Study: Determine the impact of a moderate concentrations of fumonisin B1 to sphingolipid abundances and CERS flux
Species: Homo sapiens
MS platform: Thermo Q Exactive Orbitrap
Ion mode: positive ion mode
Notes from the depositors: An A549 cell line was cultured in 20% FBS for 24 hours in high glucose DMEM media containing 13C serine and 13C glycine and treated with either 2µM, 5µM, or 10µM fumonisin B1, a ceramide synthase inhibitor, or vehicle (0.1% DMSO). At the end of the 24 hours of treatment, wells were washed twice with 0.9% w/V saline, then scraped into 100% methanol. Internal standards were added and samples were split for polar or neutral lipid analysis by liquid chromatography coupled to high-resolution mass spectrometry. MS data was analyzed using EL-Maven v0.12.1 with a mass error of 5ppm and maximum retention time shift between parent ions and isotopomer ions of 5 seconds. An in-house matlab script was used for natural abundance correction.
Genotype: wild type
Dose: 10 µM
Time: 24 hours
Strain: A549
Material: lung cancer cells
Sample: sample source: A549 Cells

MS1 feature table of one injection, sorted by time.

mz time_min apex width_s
702.537 7.04 1.8e5 6
484.400 7.04 1.3e5 14
320.207 7.04 1.3e5 6
520.341 7.05 2.9e5 5
544.341 7.06 9.8e5 5
313.159 7.06 1.4e5 7
315.175 7.07 1.4e6 5
348.275 7.07 5.6e5 5
372.160 7.07 1.9e5 7
284.331 7.07 1.5e5 12
407.197 7.07 1.4e5 7
337.157 7.07 1.3e5 5
311.180 7.08 7.3e5 6
468.390 7.09 9.9e5 5
526.317 7.09 6.7e5 4
332.321 7.09 2.6e5 4
548.299 7.09 1.7e5 4
486.325 7.10 8.1e5 5
521.362 7.10 2.9e5 5
658.511 7.11 2.6e5 6
313.274 7.11 1.8e5 10
528.300 7.11 2.7e5 5
526.294 7.12 7.6e5 5
402.358 7.12 3.2e5 8
400.343 7.12 2.2e5 5
478.294 7.12 1.3e5 6
524.276 7.13 5.7e5 5
269.248 7.13 4.6e5 15
530.288 7.13 2.2e5 5
393.181 7.14 1.9e5 5
518.323 7.14 1.3e5 5
508.340 7.14 1.2e5 5
496.341 7.15 1.4e6 5
285.243 7.15 2.5e5 16
379.321 7.15 1.8e5 7
308.343 7.16 1.7e5 5
297.083 7.16 1.5e5 5
424.364 7.17 1.2e6 5
330.246 7.17 1.1e6 5
463.131 7.17 4.6e5 5
480.158 7.17 4.1e5 5
331.331 7.17 3.1e5 7
371.102 7.18 1.4e5 6
303.309 7.18 1.4e6 6
326.294 7.18 1.1e6 7
258.279 7.18 3.7e5 6
286.302 7.18 3.4e5 6
614.485 7.18 3.0e5 5
324.288 7.18 2.6e5 6
325.291 7.18 1.9e5 7
228.232 7.19 2.6e5 7
390.170 7.21 1.1e6 5
372.160 7.21 3.9e5 5
412.152 7.21 1.3e5 4
570.458 7.24 3.7e5 6
399.359 7.24 2.9e5 5
385.293 7.24 2.0e5 5
380.337 7.25 1.7e6 5
363.311 7.25 5.0e5 5
398.363 7.25 4.0e5 7
351.172 7.27 1.5e5 5
570.356 7.28 3.3e5 5
360.363 7.30 3.9e5 6
416.337 7.30 2.1e5 6
526.432 7.31 4.8e5 5
360.232 7.31 3.1e5 5
353.130 7.32 1.3e6 5
646.369 7.32 6.9e5 4
651.324 7.32 5.6e5 4
289.274 7.32 1.9e5 21
346.217 7.32 1.7e5 5
297.164 7.32 1.7e5 5
518.322 7.33 1.4e6 5
346.274 7.33 3.6e5 5
383.316 7.33 1.4e5 12
601.335 7.34 1.9e5 4
321.174 7.35 2.6e5 185
356.262 7.35 1.7e5 5
319.284 7.36 1.4e6 5
522.356 7.36 1.2e6 5
341.266 7.36 4.5e5 5
529.325 7.36 3.7e5 5
546.356 7.36 2.8e5 5
384.279 7.36 2.4e5 18
400.343 7.36 1.9e5 7
526.315 7.36 1.9e5 5
327.326 7.36 1.7e5 5
286.310 7.36 1.7e5 6
383.352 7.37 6.9e5 6
346.180 7.37 2.7e5 4
400.379 7.38 3.1e5 5
405.334 7.38 3.4e5 6
365.342 7.38 3.0e5 6
242.284 7.38 2.4e5 6
482.406 7.40 4.3e5 6
397.368 7.40 1.8e5 6
348.196 7.40 1.3e5 4
454.293 7.41 5.1e5 4
456.300 7.41 2.2e5 5
321.206 7.41 2.1e5 4
336.326 7.41 1.4e5 5
241.216 7.41 1.3e5 6
327.290 7.45 1.5e5 6
297.240 7.45 6.9e5 5
480.309 7.45 6.0e5 5
504.309 7.45 2.7e5 5
292.285 7.46 1.5e6 5
475.298 7.50 9.8e5 5
497.280 7.50 2.7e5 5
535.355 7.50 1.3e5 5
329.190 7.52 3.9e5 5
283.263 7.52 3.4e5 17
544.338 7.54 5.7e5 5
253.214 7.54 3.5e5 4
306.301 7.54 1.4e5 22
515.388 7.55 6.8e5 5
299.258 7.56 2.8e5 17
362.212 7.56 1.9e5 5
379.239 7.57 1.5e6 5
250.087 7.57 4.1e5 5
303.232 7.57 2.1e5 5
255.232 7.58 6.1e5 5
453.395 7.58 2.0e5 8
237.222 7.58 1.6e5 5
716.553 7.58 1.6e5 5
438.380 7.61 3.9e5 6
480.309 7.62 1.4e6 5
504.309 7.62 2.3e5 5
502.292 7.62 2.0e5 5
269.190 7.62 1.9e5 7
650.440 7.63 1.2e5 11
420.333 7.64 1.2e6 5
473.341 7.64 5.0e5 5
425.288 7.64 1.7e5 5
672.527 7.65 2.4e5 5
313.159 7.66 1.3e5 4
269.248 7.69 7.5e5 5
456.405 7.69 3.8e5 6
325.159 7.69 2.4e5 4
439.379 7.69 2.1e5 6
485.291 7.70 9.2e5 5
394.353 7.70 3.7e5 6
620.383 7.71 5.2e5 5
602.372 7.71 2.8e5 5
523.246 7.71 1.8e5 5
378.207 7.72 6.6e5 5
346.217 7.72 4.5e5 5
628.500 7.72 3.1e5 5
642.365 7.72 2.9e5 5
637.409 7.72 1.5e5 5
461.361 7.72 1.3e5 8
507.273 7.72 6.7e5 4
545.362 7.73 1.2e6 5
567.344 7.73 3.4e5 4
480.346 7.73 2.3e5 6
383.162 7.73 1.2e5 4
301.212 7.74 1.2e6 6
482.361 7.74 3.7e5 5
514.382 7.74 3.3e5 5
557.452 7.74 3.0e5 5
532.339 7.74 2.9e5 4
504.343 7.74 2.7e5 4
553.344 7.74 2.5e5 4
536.364 7.74 2.0e5 4
279.229 7.74 1.3e5 3
589.326 7.74 1.3e5 4
510.357 7.75 5.1e5 5
477.392 7.77 2.9e5 5
330.337 7.78 2.0e5 6
530.325 7.78 1.6e5 5
584.474 7.79 4.9e5 5
472.437 7.79 1.2e5 5
350.327 7.81 3.2e5 6
517.305 7.81 2.0e5 5
333.300 7.81 1.8e5 31
495.323 7.82 7.3e5 5
438.299 7.83 6.0e5 5
472.335 7.83 1.8e5 5
532.367 7.84 1.3e6 5
554.349 7.84 3.6e5 5
514.356 7.84 3.1e5 5
549.393 7.84 2.0e5 4
346.217 7.85 5.3e5 5
315.253 7.86 1.2e5 11
271.206 7.87 9.9e5 9
540.448 7.87 5.0e5 5
255.232 7.88 4.5e5 5
272.259 7.88 4.4e5 5
351.326 7.88 2.5e5 6
554.177 7.92 1.0e6 4
371.102 7.92 2.5e5 5
272.209 7.93 1.8e5 9
300.290 7.93 1.4e5 6
311.165 7.93 1.2e5 5
335.222 7.93 3.3e5 5
305.248 7.93 2.3e5 6
289.274 7.93 1.9e5 5
358.278 7.94 3.8e5 5
285.243 7.94 2.3e5 5
496.422 7.96 5.1e5 6
370.369 7.97 6.8e5 5
375.324 7.97 1.3e5 7
353.342 7.98 1.3e6 5
297.279 7.99 5.7e5 4
330.301 8.00 1.6e5 9
444.406 8.00 1.3e5 9
428.375 8.01 2.0e5 7
524.373 8.02 1.6e6 6
637.309 8.02 1.1e6 4
654.335 8.02 4.3e5 4
730.571 8.02 4.2e5 3
546.356 8.02 4.2e5 4
430.390 8.02 3.7e5 11
515.389 8.02 3.3e5 7
464.316 8.02 2.6e5 4
533.420 8.02 1.5e5 9
452.396 8.05 8.1e5 5
435.370 8.05 2.7e5 5
457.352 8.05 1.9e5 4
686.544 8.08 6.2e5 5
421.369 8.08 2.6e5 7
684.398 8.08 2.5e5 13
355.322 8.10 1.3e5 8
449.373 8.11 1.3e5 6
427.391 8.12 2.4e5 5
324.327 8.12 1.5e5 5
642.516 8.15 8.2e5 5
353.267 8.15 2.7e5 5
486.321 8.15 4.6e5 5
331.285 8.15 2.1e5 5
508.303 8.15 1.5e5 5
408.369 8.16 7.0e5 5
391.342 8.16 3.6e5 5
413.324 8.16 2.6e5 5
503.348 8.16 1.6e5 4
562.328 8.17 8.8e5 4
604.313 8.17 5.5e5 5
631.332 8.17 2.2e5 5
666.304 8.17 1.4e5 5
487.280 8.18 7.3e5 5
506.362 8.18 3.5e5 5
572.402 8.18 1.3e5 45
423.384 8.19 6.6e5 8
405.373 8.19 4.9e5 7
440.411 8.19 3.8e5 6
445.366 8.19 2.7e5 10
748.544 8.19 2.4e5 44
920.690 8.19 2.2e5 5
822.581 8.19 2.2e5 43
616.465 8.19 2.0e5 13
778.554 8.19 1.7e5 83
660.491 8.19 1.7e5 63
616.428 8.19 1.5e5 43
573.253 8.19 1.4e5 29
528.376 8.19 1.3e5 68
490.460 8.20 3.9e5 5
876.664 8.22 1.8e5 5
598.490 8.23 8.3e5 5
553.345 8.24 2.1e5 5
558.300 8.24 1.4e5 5
482.325 8.25 1.2e6 5
484.332 8.25 7.2e5 5
536.318 8.25 7.2e5 5
504.307 8.25 3.9e5 5
341.306 8.25 2.3e5 6
526.289 8.25 2.1e5 5
425.400 8.26 5.0e5 5
442.427 8.26 3.2e5 6
407.389 8.26 2.8e5 5
506.314 8.26 2.2e5 5
447.382 8.27 1.3e6 5
680.452 8.27 5.6e5 5
364.343 8.28 5.1e5 5
461.398 8.28 3.6e5 5
347.316 8.28 3.2e5 5
369.298 8.28 2.9e5 5
832.638 8.29 2.4e5 4
532.341 8.29 1.8e5 5
348.312 8.29 1.1e6 5
683.545 8.29 2.7e5 4
369.241 8.29 2.5e5 5
458.385 8.29 1.5e5 7
586.316 8.30 5.6e5 4
554.464 8.31 7.6e5 5
603.342 8.31 1.4e5 5
550.389 8.33 9.8e5 5
572.370 8.33 1.8e5 5
436.356 8.33 1.8e5 5
311.295 8.35 3.3e5 9
788.612 8.36 2.4e5 5
493.426 8.36 1.2e5 10
543.420 8.39 9.6e5 5
565.401 8.39 1.9e5 5
320.317 8.40 3.2e5 4
325.272 8.40 2.5e5 4
636.313 8.40 1.9e5 5
510.438 8.41 6.1e5 5
303.290 8.41 4.8e5 4
393.299 8.41 1.6e5 6
327.290 8.42 2.9e5 11
495.442 8.42 1.5e5 9
744.585 8.43 2.6e5 4
706.468 8.43 1.5e5 8
538.389 8.44 2.4e5 5
501.373 8.47 3.4e5 5
360.353 8.48 2.0e5 5
523.355 8.48 1.5e5 5
385.380 8.49 2.8e5 6
324.327 8.49 1.6e5 5
466.412 8.50 4.2e5 5
700.559 8.50 2.4e5 5
449.385 8.50 1.5e5 5
379.283 8.51 1.5e5 5
508.377 8.56 5.9e5 6
459.267 8.56 6.8e5 5
651.382 8.56 3.9e5 5
403.204 8.56 1.6e5 4
435.421 8.56 1.3e5 7
656.532 8.58 2.3e5 5
542.413 8.60 5.1e5 5
538.388 8.61 6.3e5 5
498.453 8.61 3.1e5 8
481.426 8.61 2.6e5 7
506.328 8.62 8.3e5 4
560.370 8.62 6.3e5 4
564.395 8.62 5.4e5 4
581.375 8.62 5.3e5 4
503.408 8.62 5.1e5 6
635.498 8.62 4.5e5 6
623.360 8.62 4.4e5 4
422.385 8.62 3.2e5 5
530.359 8.62 2.9e5 4
439.319 8.62 2.3e5 4
505.424 8.62 2.3e5 5
388.343 8.62 1.6e5 9
405.358 8.62 1.6e5 4
357.148 8.62 1.6e5 6
673.364 8.62 1.5e5 6
667.556 8.62 1.4e5 4
693.456 8.62 1.4e5 6
629.479 8.62 1.4e5 5
675.555 8.62 1.4e5 6
770.600 8.62 1.4e5 4
505.387 8.62 1.3e5 12
514.484 8.62 1.3e5 5
365.106 8.62 1.3e5 4
307.261 8.63 5.9e5 3
532.375 8.63 5.7e5 4
510.393 8.63 5.3e5 5
517.424 8.63 4.3e5 4
613.515 8.63 3.7e5 4
353.267 8.63 2.4e5 4
463.414 8.63 2.4e5 6
546.354 8.63 1.8e5 4
497.382 8.63 1.7e5 5
461.398 8.63 1.7e5 6
561.450 8.63 1.7e5 7
541.421 8.63 1.6e5 3
421.329 8.63 1.6e5 5
427.340 8.63 1.5e5 4
531.439 8.63 1.5e5 6
353.285 8.63 1.4e5 5
891.771 8.63 1.4e5 4
689.536 8.63 1.4e5 5
788.262 8.63 1.3e5 11
345.217 8.63 1.3e5 6
617.513 8.63 1.3e5 7
475.414 8.63 1.2e5 11
619.529 8.63 1.2e5 6
591.533 8.63 1.9e5 4
575.466 8.64 6.2e5 5
383.284 8.64 2.0e5 6
463.377 8.64 1.9e5 10
371.102 8.64 1.6e5 5
628.196 8.65 1.2e6 5
355.070 8.65 3.9e5 5
511.284 8.65 3.1e5 4
457.194 8.65 2.0e5 4
429.089 8.65 1.6e5 6
445.121 8.65 1.3e5 4
369.352 8.66 1.1e6 5
533.455 8.66 6.3e5 4
360.353 8.66 4.6e5 5
308.144 8.66 1.8e5 4
480.312 8.67 2.9e5 4
407.314 8.67 2.7e5 5
436.264 8.67 2.2e5 5
483.361 8.67 1.9e5 4
393.298 8.67 1.9e5 6
589.481 8.67 1.8e5 7
551.393 8.67 1.3e5 5
545.336 8.68 1.2e6 5
466.330 8.68 8.3e5 5
488.312 8.68 2.4e5 5
612.506 8.68 2.2e5 5
452.458 8.68 1.8e5 5
500.366 8.68 1.7e5 5
510.294 8.68 1.6e5 6
603.295 8.68 1.5e5 5
539.328 8.68 1.5e5 4
